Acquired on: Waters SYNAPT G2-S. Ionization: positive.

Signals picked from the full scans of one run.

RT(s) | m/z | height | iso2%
355 | 261.030 | 3.4e2 | -
355 | 171.083 | 3.0e2 | -
355 | 290.747 | 1.2e2 | -
355 | 145.874 | 3.1e2 | -
355 | 193.839 | 1.6e2 | -
355 | 688.893 | 8.1e1 | -
356 | 214.834 | 4.6e2 | -
356 | 182.893 | 3.6e2 | -
356 | 131.952 | 1.8e2 | -
356 | 188.867 | 1.5e2 | -
356 | 303.769 | 2.5e2 | -
356 | 191.072 | 1.8e2 | -
357 | 192.865 | 2.7e2 | -
357 | 181.916 | 2.7e2 | -
357 | 108.919 | 2.4e2 | -
357 | 151.998 | 2.4e2 | -
357 | 118.041 | 2.3e2 | -
357 | 158.997 | 1.6e2 | -
358 | 155.983 | 2.9e2 | -
358 | 193.852 | 2.2e2 | -
358 | 124.908 | 1.8e2 | -
358 | 135.939 | 1.7e2 | -
358 | 109.928 | 1.2e2 | -
358 | 186.886 | 1.1e2 | -
358 | 100.918 | 5.3e2 | -
358 | 209.900 | 1.5e2 | -
358 | 161.033 | 1.4e2 | -
359 | 151.864 | 3.1e2 | -
359 | 229.052 | 1.7e2 | -
359 | 250.803 | 1.2e2 | -
359 | 156.903 | 3.3e2 | -
359 | 111.925 | 3.2e2 | -
359 | 160.951 | 2.1e2 | -
359 | 616.408 | 1.9e2 | -
359 | 790.044 | 1.8e2 | -
360 | 624.394 | 3.1e2 | -
360 | 307.743 | 2.3e2 | -
360 | 193.830 | 1.4e2 | -
360 | 197.853 | 1.1e2 | -
360 | 327.075 | 6.1e2 | -
360 | 158.037 | 4.3e2 | -
360 | 290.745 | 2.3e2 | -
360 | 131.879 | 2.0e2 | -
360 | 247.790 | 1.6e2 | -
360 | 274.943 | 1.2e2 | -
361 | 141.880 | 1.2e2 | -
361 | 121.925 | 1.1e2 | -
361 | 349.047 | 3.5e2 | -
361 | 275.783 | 2.5e2 | -
361 | 201.032 | 2.1e2 | -
361 | 347.683 | 1.5e2 | -
361 | 189.864 | 1.5e2 | -
361 | 183.027 | 1.2e2 | -
361 | 143.904 | 1.8e2 | -
361 | 138.936 | 1.5e2 | -
361 | 122.014 | 1.1e2 | -
362 | 137.911 | 3.2e2 | -
362 | 363.412 | 2.4e2 | -
362 | 148.965 | 2.1e2 | -
362 | 199.104 | 1.7e2 | -
363 | 191.866 | 5.9e2 | -
363 | 193.855 | 4.0e2 | -
363 | 413.106 | 1.4e2 | -
363 | 624.890 | 1.1e2 | -
363 | 138.910 | 3.1e2 | -
363 | 101.974 | 4.5e2 | -
363 | 218.842 | 3.2e2 | -
363 | 258.784 | 2.3e2 | -
363 | 213.807 | 2.0e2 | -
363 | 98.932 | 1.4e2 | -
363 | 156.829 | 1.0e2 | -
365 | 184.813 | 4.1e2 | -
365 | 241.790 | 3.9e2 | -
365 | 117.915 | 2.1e2 | -
365 | 131.916 | 1.4e2 | -
365 | 140.016 | 1.2e2 | -
365 | 217.775 | 3.2e2 | -
365 | 262.755 | 3.2e2 | -
365 | 125.938 | 2.8e2 | -
365 | 371.394 | 2.3e2 | -
365 | 98.947 | 1.7e2 | -
366 | 279.758 | 2.4e2 | -
366 | 94.929 | 2.3e2 | -
367 | 349.050 | 2.8e2 | -
367 | 218.844 | 3.8e2 | -
367 | 347.682 | 1.9e2 | -
367 | 133.035 | 1.7e2 | -
367 | 124.040 | 1.3e2 | -
367 | 309.815 | 1.1e2 | -
367 | 370.900 | 2.2e2 | -
367 | 155.983 | 2.2e2 | -
367 | 168.889 | 1.9e2 | -
367 | 158.997 | 1.8e2 | -
368 | 429.074 | 2.3e2 | -
368 | 166.894 | 2.1e2 | -
368 | 197.053 | 1.6e2 | -
368 | 181.856 | 1.0e2 | -
368 | 187.851 | 2.6e2 | -
368 | 225.825 | 1.2e2 | -
368 | 199.104 | 1.1e2 | -
